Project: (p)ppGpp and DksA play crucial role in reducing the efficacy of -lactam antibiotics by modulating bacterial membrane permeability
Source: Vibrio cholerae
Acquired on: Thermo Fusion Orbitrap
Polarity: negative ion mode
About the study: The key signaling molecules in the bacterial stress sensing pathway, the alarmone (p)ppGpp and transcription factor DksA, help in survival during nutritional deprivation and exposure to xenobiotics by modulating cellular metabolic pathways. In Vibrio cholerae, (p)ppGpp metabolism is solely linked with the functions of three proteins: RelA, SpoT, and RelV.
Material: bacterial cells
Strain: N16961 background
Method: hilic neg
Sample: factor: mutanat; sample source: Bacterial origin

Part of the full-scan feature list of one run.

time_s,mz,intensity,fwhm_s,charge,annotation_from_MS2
689,166.9836,9.3e4,232,-,
702,141.0168,6.0e5,421,-,
711,158.9888,9.1e4,421,-,
712,122.0246,6.3e4,72,-,
714,143.1076,3.2e5,421,1,C8H15O2-
726,138.0195,2.2e5,421,-,
755,89.0242,6.2e4,202,-,
779,96.9696,1.7e5,618,-,H2O4P-
779,108.9018,6.0e4,97,-,
781,122.0246,5.8e4,25,-,
786,116.9723,7.1e4,217,-,
797,122.0246,6.2e4,25,-,
802,156.9907,1.1e6,421,-,
820,121.0293,6.6e4,353,-,
867,111.0198,8.8e4,510,-,
868,122.0246,6.6e4,239,-,
884,132.9463,1.3e5,421,-,
981,142.9751,1.1e5,421,-,
982,116.9723,5.5e4,16,-,
995,116.9723,5.6e4,19,-,
1012,116.9723,5.8e4,17,-,
1017,293.1754,1.2e5,73,-,C17H25O4-
1018,217.0031,1.3e5,599,-,
1031,89.0242,6.5e4,220,-,C3H5O3-
1036,201.0255,6.0e4,487,-,
1052,116.9723,5.7e4,38,-,
1071,116.9723,5.7e4,28,-,
1074,119.0348,4.1e5,421,-,
1074,122.0246,6.3e4,52,-,
1099,155.0016,1.3e5,421,-,
1109,121.0293,6.1e4,33,-,
1115,116.9723,5.7e4,23,-,
1129,98.9667,5.7e4,14,-,
1134,89.0242,6.1e4,18,-,
1136,122.0246,6.9e4,81,-,
1136,116.9723,5.5e4,16,-,
1146,89.0242,5.9e4,39,-,
1160,265.1481,5.7e4,11,1,
1164,297.1532,2.6e5,11,1,C16H25O3S-
1166,311.1688,8.7e5,9,1,C17H27O3S-
1167,325.1845,7.7e5,9,1,
1167,279.2331,1.0e5,9,1,
1169,255.2331,9.9e5,11,1,C16H31O2-
1169,281.2488,2.0e5,11,1,
1169,339.2001,1.7e5,9,1,
1173,283.2644,1.0e6,12,1,
1173,166.9836,1.4e5,513,-,
1173,227.0049,1.2e5,94,-,
1187,378.2280,9.8e4,83,-,
1197,134.8945,6.6e4,76,-,
1226,662.4771,1.1e5,51,1,PE 30:0; C35H70NO8P [M-H]-
1235,98.9667,5.7e4,179,-,
1277,144.1109,5.8e4,129,-,
1314,135.9208,6.2e4,60,-,
1323,197.8079,6.6e4,74,-,
1339,101.0606,7.2e4,147,-,C5H9O2-
